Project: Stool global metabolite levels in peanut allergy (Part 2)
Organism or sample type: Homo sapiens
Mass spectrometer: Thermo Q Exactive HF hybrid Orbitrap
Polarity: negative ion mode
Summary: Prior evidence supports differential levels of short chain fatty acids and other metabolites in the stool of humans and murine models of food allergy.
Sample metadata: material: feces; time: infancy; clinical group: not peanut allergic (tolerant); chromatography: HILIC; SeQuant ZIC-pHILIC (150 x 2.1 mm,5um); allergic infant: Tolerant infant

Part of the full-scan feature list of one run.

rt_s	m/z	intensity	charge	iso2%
259	267.1197	1.0e5	-	-
259	166.9566	8.8e4	-	-
259	286.1772	8.5e4	-	-
259	253.0497	6.7e4	-	-
260	215.1397	2.5e5	-	-
260	100.8190	2.3e5	-	-
260	147.0655	1.7e5	-	-
260	176.0640	1.5e5	-	-
260	197.0925	1.3e5	-	-
260	138.0554	1.3e5	-	-
260	144.0447	1.1e5	-	-
260	133.0321	9.8e4	-	-
260	146.0240	8.8e4	-	-
260	115.0392	7.3e4	-	-
260	196.7392	6.7e4	-	-
260	279.2327	6.5e4	-	-
260	371.2295	5.8e4	-	-
260	319.2120	5.8e4	-	-
260	206.0777	5.6e4	-	-
260	129.0914	5.5e4	-	-
262	163.0605	2.3e5	-	-
262	135.0722	1.3e5	-	-
262	225.0763	1.2e5	-	-
262	91.0698	1.2e5	-	-
262	216.0872	5.8e4	-	-
263	121.0287	3.0e5	-	-
263	143.1071	1.8e5	-	-
263	114.9351	9.4e4	-	-
263	114.0551	8.2e4	-	-
263	74.9896	6.9e4	-	-
263	95.9791	6.1e4	-	-
263	236.1068	6.0e4	-	-
263	171.0657	5.5e4	-	-
263	107.8821	4.9e4	-	-
264	73.0284	2.6e5	-	-
264	132.0480	9.4e4	-	-
264	161.0449	8.5e4	-	-
264	150.0264	7.5e4	-	-
264	103.9978	7.3e4	-	-
264	247.1187	5.8e4	-	-
264	254.0540	5.7e4	-	-
264	184.0612	5.4e4	-	-
264	148.0397	5.0e4	-	-
264	275.1867	4.2e4	-	-
266	91.0390	9.9e4	-	-
266	135.0166	9.8e4	-	-
266	80.0107	8.8e4	-	-
266	262.0599	8.0e4	-	-
266	444.2057	4.5e4	-	-
267	146.0535	1.7e5	-	-
267	101.0701	1.5e5	-	-
267	129.0549	6.8e4	-	-
267	295.6136	6.1e4	-	-
267	86.3662	4.8e4	-	-
267	96.2271	4.7e4	-	-
269	196.4051	1.6e5	-	-
269	138.0555	1.2e5	-	-
269	96.9687	8.5e4	-	-
269	208.0611	6.0e4	-	-
269	486.2254	5.6e4	-	-
269	445.1902	5.0e4	-	-
270	147.0658	1.7e5	-	-
270	196.4044	1.3e5	-	-
270	148.9937	1.2e5	-	-
270	164.8991	9.5e4	-	-
270	468.2461	9.2e4	-	-
271	117.0772	2.0e5	-	-
271	162.9025	1.6e5	-	-
271	295.1114	1.3e5	-	-
271	157.1227	1.2e5	-	-
271	144.0446	1.0e5	-	-
271	181.0500	7.1e4	-	-
271	228.1431	5.6e4	-	-
271	252.6112	5.5e4	-	-
271	333.1454	5.0e4	-	-
271	459.1698	5.0e4	-	-
273	144.9749	2.3e5	-	-
273	159.0851	2.2e5	-	-
273	115.0756	1.5e5	-	-
273	382.2315	1.4e5	1	-
273	316.1876	1.2e5	-	-
273	111.0191	8.2e4	-	-
273	240.6108	8.1e4	-	-
273	190.1010	7.9e4	-	-
273	357.2143	7.7e4	-	-
273	243.1348	7.6e4	-	-
273	282.6012	6.7e4	-	-
273	158.1168	5.1e4	-	-
274	99.0442	2.6e5	-	-
274	176.0641	1.1e5	-	-
274	130.0865	1.0e5	-	-
274	143.0707	9.9e4	-	-
274	178.0503	9.1e4	-	-
274	311.1137	7.7e4	-	-
274	102.0820	7.0e4	-	-
274	271.1281	6.7e4	-	-
274	232.5950	6.3e4	-	-
274	393.1417	5.0e4	-	-
274	466.1982	5.0e4	-	-
274	193.0532	4.8e4	-	-
